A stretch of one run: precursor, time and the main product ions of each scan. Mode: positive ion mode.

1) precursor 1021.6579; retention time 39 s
* 235.092 26
* 257.916 3
* 606.779 13
* 644.767 3
* 688.590 17
* 789.990 16
* 791.602 16
* 793.602 28
* 818.014 19
* 864.549 9
* 875.521 13
* 930.295 10
* 943.965 28
* 944.010 100
* 944.977 42
* 946.023 15
* 968.244 6
* 969.434 9
* 1002.568 17

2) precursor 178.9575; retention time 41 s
* 101.002 100
* 103.057 38
* 134.944 46
* 170.958 24
* 176.982 33

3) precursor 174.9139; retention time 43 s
* 100.998 60
* 107.004 100
* 110.087 75
* 115.999 74
* 120.955 88
* 127.887 60
* 138.957 95
* 156.961 88
* 170.955 77

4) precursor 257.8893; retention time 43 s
* 101.943 29
* 123.076 32
* 133.103 32
* 133.912 27
* 134.955 100
* 134.981 28
* 136.956 25
* 166.933 23
* 174.915 20
* 178.950 22
* 179.965 27
* 180.997 35
* 201.035 27
* 216.059 20
* 234.939 40
* 247.962 17
* 254.955 24

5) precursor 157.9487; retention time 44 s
* 105.979 49
* 106.997 63
* 108.493 100
* 117.500 60

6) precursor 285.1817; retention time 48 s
* 111.907 76
* 134.974 76
* 145.976 85
* 165.908 100
* 180.984 80
* 222.976 65
* 228.875 30
* 234.946 93

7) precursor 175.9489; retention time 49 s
* 97.969 69
* 97.997 75
* 101.000 51
* 106.997 92
* 107.047 67
* 114.988 20
* 133.059 100
* 134.962 98
* 140.946 51
* 156.962 82

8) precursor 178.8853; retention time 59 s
* 101.002 79
* 103.003 100
* 120.064 44
* 138.027 94
* 163.907 69

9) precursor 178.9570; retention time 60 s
* 101.005 100
* 108.995 39
* 121.091 29

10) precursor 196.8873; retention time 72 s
* 102.009 28
* 123.003 23
* 125.934 36
* 138.017 31
* 138.952 26
* 138.968 32
* 141.043 28
* 156.964 36
* 174.970 100
* 176.979 20

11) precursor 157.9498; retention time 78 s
* 106.962 56
* 108.489 100
* 116.972 27
* 124.976 9

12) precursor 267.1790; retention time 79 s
* 95.073 27
* 170.960 20
* 180.944 29
* 185.245 100

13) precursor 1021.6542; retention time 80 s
* 101.007 43
* 208.209 5
* 244.969 5
* 357.833 11
* 479.940 42
* 496.780 49
* 519.466 55
* 565.965 44
* 596.926 40
* 632.646 40
* 696.657 32
* 699.744 44
* 707.801 26
* 747.320 22
* 800.898 38
* 845.971 45
* 847.442 42
* 872.051 37
* 880.771 29
* 883.271 14
* 904.963 21
* 943.997 100
* 944.950 31
* 945.001 57
* 945.051 23
* 945.969 14
* 976.742 20
* 1001.907 13

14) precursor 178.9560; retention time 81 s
* 97.959 37
* 98.975 17
* 101.006 100
* 101.951 31
* 116.929 8
* 130.069 33
* 134.953 27
* 137.051 31

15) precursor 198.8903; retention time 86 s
* 106.985 19
* 128.947 37
* 131.975 46
* 138.957 54
* 152.956 41
* 156.958 24
* 157.991 39
* 174.969 100
* 176.969 92
* 181.925 7
* 196.894 24

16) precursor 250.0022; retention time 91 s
* 128.054 67
* 142.061 37
* 171.064 16
* 192.087 68
* 193.084 14
* 205.756 5
* 214.904 52
* 216.952 100
* 220.061 21
* 223.009 46
* 240.728 19

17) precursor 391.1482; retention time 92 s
* 149.022 100
* 210.958 44
* 212.934 40
* 245.046 41
* 251.065 32
* 254.898 39
* 281.096 28
* 305.916 61
* 321.396 25

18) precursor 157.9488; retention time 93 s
* 106.993 100
* 112.006 46

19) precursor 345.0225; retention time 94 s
* 105.030 29
* 133.030 100
* 162.948 47
* 225.041 36
* 242.177 5
* 242.945 27
* 269.891 39
* 284.132 4

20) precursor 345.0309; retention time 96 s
* 105.032 47
* 133.025 100
* 216.103 54
* 217.108 41
* 238.889 45
* 295.272 14
* 299.046 35
* 323.233 37

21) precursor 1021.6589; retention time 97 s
* 126.129 5
* 433.480 40
* 506.091 26
* 615.750 32
* 633.783 29
* 673.093 5
* 727.679 38
* 770.860 32
* 782.620 32
* 809.126 22
* 847.802 39
* 850.801 31
* 943.962 78
* 944.001 100
* 944.183 12
* 945.027 34
* 1001.958 19

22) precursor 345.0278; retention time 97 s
* 133.028 100
* 134.979 21
* 141.020 23
* 228.945 31
* 289.907 10
* 289.941 8

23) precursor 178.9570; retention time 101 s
* 101.003 100
* 101.951 52
* 102.094 38
* 117.910 32
* 133.975 59
* 135.166 20

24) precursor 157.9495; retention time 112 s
* 106.967 100
* 138.952 63

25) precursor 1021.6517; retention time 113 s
* 104.068 9
* 110.060 3
* 133.009 22
* 241.789 3
* 543.754 25
* 547.739 15
* 567.382 14
* 613.786 22
* 640.888 15
* 679.166 21
* 714.883 13
* 717.402 11
* 738.868 14
* 817.634 13
* 884.550 14
* 943.992 100
* 945.013 21

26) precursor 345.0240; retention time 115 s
* 105.032 41
* 132.042 43
* 133.031 100
* 151.057 40
* 151.094 36
* 159.114 37
* 165.076 43
* 170.056 35
* 174.899 15
* 197.993 48

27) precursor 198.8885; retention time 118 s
* 116.946 61
* 116.974 19
* 137.962 5
* 138.949 43
* 156.963 100
* 174.970 75
* 175.980 44

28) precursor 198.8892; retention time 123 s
* 96.961 41
* 97.890 42
* 116.935 42
* 124.923 35
* 126.960 43
* 138.960 46
* 156.962 100
* 164.941 41
* 170.924 35
* 174.970 35

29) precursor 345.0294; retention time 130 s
* 133.028 100
* 146.060 25
* 172.081 19
* 173.083 21
* 287.117 22
* 315.090 22

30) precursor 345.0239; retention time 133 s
* 119.086 36
* 133.032 100
* 197.051 42
* 251.866 37
* 290.713 5
* 292.923 40

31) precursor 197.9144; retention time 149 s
* 127.944 48
* 138.952 45
* 141.962 34
* 156.960 100
* 157.969 37
* 166.067 58
* 174.980 38
* 179.904 5

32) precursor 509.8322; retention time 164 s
* 145.090 5
* 226.075 5
* 278.888 38
* 285.353 5
* 337.920 35
* 388.849 100
* 444.007 5

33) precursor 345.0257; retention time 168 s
* 132.119 56
* 133.026 100
* 134.034 43
* 146.058 31
* 160.083 44
* 166.208 9
* 178.138 48
* 213.111 47
* 252.941 11

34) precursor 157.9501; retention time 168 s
* 115.971 55
* 133.979 100
* 138.954 43

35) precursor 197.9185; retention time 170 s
* 138.952 100
* 139.956 46
* 156.960 24
* 174.971 85
* 175.972 39

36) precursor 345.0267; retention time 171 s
* 105.036 24
* 122.045 11
* 133.026 100
* 143.057 22
* 166.096 20
* 170.064 23
* 183.033 7
* 193.070 30
* 206.988 26
* 233.944 19
* 282.961 28

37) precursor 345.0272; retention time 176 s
* 105.036 15
* 132.050 12
* 132.983 18
* 133.030 100
* 134.033 14
* 170.095 10
* 194.872 6
* 216.093 15
* 276.031 7
* 339.682 17

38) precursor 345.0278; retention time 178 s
* 101.959 8
* 105.033 21
* 106.042 10
* 133.004 7
* 133.027 100
* 134.062 17
* 160.072 7
* 162.943 8
* 166.082 7
* 172.080 18
* 189.111 6
* 198.048 11
* 281.907 6
* 286.851 6
* 290.971 7

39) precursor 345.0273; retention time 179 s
* 98.976 6
* 105.032 16
* 105.091 10
* 105.921 5
* 106.040 8
* 116.052 7
* 117.096 6
* 122.065 9
* 126.899 5
* 130.839 7
* 131.169 4
* 132.044 6
* 133.028 100
* 134.030 19
* 134.057 8
* 136.083 3
* 144.939 5
* 146.052 8
* 146.163 4
* 166.095 5
* 167.090 5
* 172.074 6
* 203.122 7
* 212.928 7
* 216.100 11
* 224.980 3
* 248.909 2
* 270.918 8

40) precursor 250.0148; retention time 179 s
* 128.070 45
* 130.065 48
* 131.078 24
* 146.062 25
* 146.098 36
* 148.080 35
* 152.956 39
* 160.076 71
* 160.099 38
* 161.025 42
* 161.080 33
* 172.073 37
* 174.089 38
* 180.037 47
* 191.078 37
* 200.093 30
* 214.047 27
* 216.943 47
* 233.074 100
* 234.083 12
* 234.944 25
* 235.120 12

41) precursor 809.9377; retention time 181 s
* 183.191 31
* 197.232 45
* 267.942 24
* 278.047 30
* 280.078 12
* 286.126 23
* 292.759 31
* 296.044 28
* 312.023 100
* 313.020 32
* 313.960 23
* 314.019 56
* 315.026 34
* 316.030 28
* 355.056 32
* 367.131 22
* 378.955 19
* 383.942 41
* 386.368 22
* 426.828 25
* 561.097 21
* 562.111 22
* 563.093 18
* 572.788 18
* 583.084 28
* 621.768 31
* 630.793 27
* 636.966 28

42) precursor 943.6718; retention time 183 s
* 116.125 5
* 135.001 43
* 210.117 5
* 226.947 34
* 367.129 100
* 383.116 18
* 484.835 30
* 544.949 5
* 585.934 28
* 600.739 38
* 620.147 44
* 620.251 9
* 636.912 10
* 678.719 21
* 685.012 23
* 689.154 5
* 938.545 20

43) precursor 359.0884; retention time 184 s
* 112.074 100
* 121.077 30
* 133.031 65
* 183.143 62
* 211.096 49
* 211.146 42
* 215.845 25
* 228.169 30
* 239.156 30
* 242.139 23
* 266.180 25
* 299.066 34
* 311.199 34
* 323.222 23
* 328.864 28

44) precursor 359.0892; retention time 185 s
* 104.058 34
* 112.078 81
* 133.027 25
* 148.985 51
* 152.959 40
* 167.090 42
* 179.003 38
* 186.917 32
* 203.878 31
* 204.914 5
* 228.171 100
* 265.145 35
* 311.185 42
* 314.681 20

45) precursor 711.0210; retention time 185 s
* 158.888 19
* 164.920 26
* 216.094 14
* 236.174 38
* 256.056 16
* 272.937 32
* 306.784 36
* 343.869 18
* 363.822 10
* 367.126 100
* 367.785 14
* 368.131 29
* 368.178 25
* 369.152 34
* 370.722 15
* 394.822 27
* 398.143 12
* 426.788 16
* 430.844 33
* 461.875 24
* 518.071 26
* 526.700 22
* 529.861 27
* 539.456 28
* 605.099 22
* 613.904 20
* 627.226 16
* 699.013 10

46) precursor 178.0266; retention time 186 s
* 104.054 26
* 106.064 45
* 106.963 37
* 113.944 39
* 114.951 20
* 115.051 30
* 115.066 18
* 117.057 68
* 118.061 45
* 120.051 30
* 128.952 22
* 130.066 45
* 131.076 47
* 132.045 100
* 132.078 39
* 133.082 20
* 136.828 25
* 137.107 33
* 159.066 18
* 160.077 26

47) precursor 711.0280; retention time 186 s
* 112.078 20
* 161.028 18
* 230.278 11
* 308.757 12
* 319.871 22
* 346.232 21
* 355.184 8
* 359.243 26
* 367.127 100
* 368.059 14
* 368.160 45
* 395.799 15
* 397.186 13
* 404.992 2
* 411.965 21
* 426.246 20
* 474.077 19
* 505.898 15
* 512.856 24
* 534.774 13
* 546.919 12
* 700.540 13

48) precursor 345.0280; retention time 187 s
* 104.051 4
* 105.034 30
* 108.112 3
* 112.076 4
* 116.948 4
* 129.948 3
* 132.956 4
* 133.029 100
* 133.071 4
* 134.032 12
* 144.039 3
* 144.968 4
* 146.061 4
* 149.951 4
* 166.083 3
* 172.085 6
* 173.077 3
* 176.001 5
* 184.006 5
* 190.073 3
* 213.137 5
* 215.134 4
* 216.106 3
* 216.884 3
* 234.114 4
* 238.120 2
* 302.861 2
* 327.166 4

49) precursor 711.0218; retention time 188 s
* 130.105 32
* 199.056 23
* 234.285 29
* 294.831 23
* 307.810 3
* 367.037 25
* 367.125 100
* 367.189 33
* 367.708 13
* 368.135 47
* 368.178 31
* 368.304 19
* 369.162 36
* 372.986 22
* 390.165 23
* 549.785 10
* 566.339 22
* 621.859 18
* 634.715 29
* 647.727 21

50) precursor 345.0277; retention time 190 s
* 105.034 20
* 111.031 3
* 116.063 4
* 122.032 3
* 131.845 3
* 132.044 3
* 133.029 100
* 134.032 10
* 134.059 3
* 134.087 2
* 135.029 6
* 142.128 3
* 146.066 4
* 148.975 6
* 160.072 5
* 164.106 3
* 166.085 3
* 166.106 2
* 170.061 2
* 172.079 5
* 198.058 3
* 216.101 7
* 216.805 2
* 233.849 3
* 234.108 3
* 234.891 3

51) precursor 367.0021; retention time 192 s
* 112.075 52
* 115.010 50
* 133.030 95
* 138.176 36
* 164.159 46
* 165.959 75
* 168.893 32
* 168.918 63
* 172.082 89
* 189.100 75
* 212.963 77
* 239.960 88
* 254.847 63
* 257.827 39
* 317.090 9
* 320.943 100
* 323.139 39
* 365.189 82

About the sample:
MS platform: maXis
Preparation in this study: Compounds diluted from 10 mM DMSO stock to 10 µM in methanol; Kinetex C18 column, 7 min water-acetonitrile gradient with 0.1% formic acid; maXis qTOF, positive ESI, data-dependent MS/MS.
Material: natural product library compound MLS000697724
Method: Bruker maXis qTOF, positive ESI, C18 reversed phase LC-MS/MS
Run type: standard
Project: NIH Natural Products Library
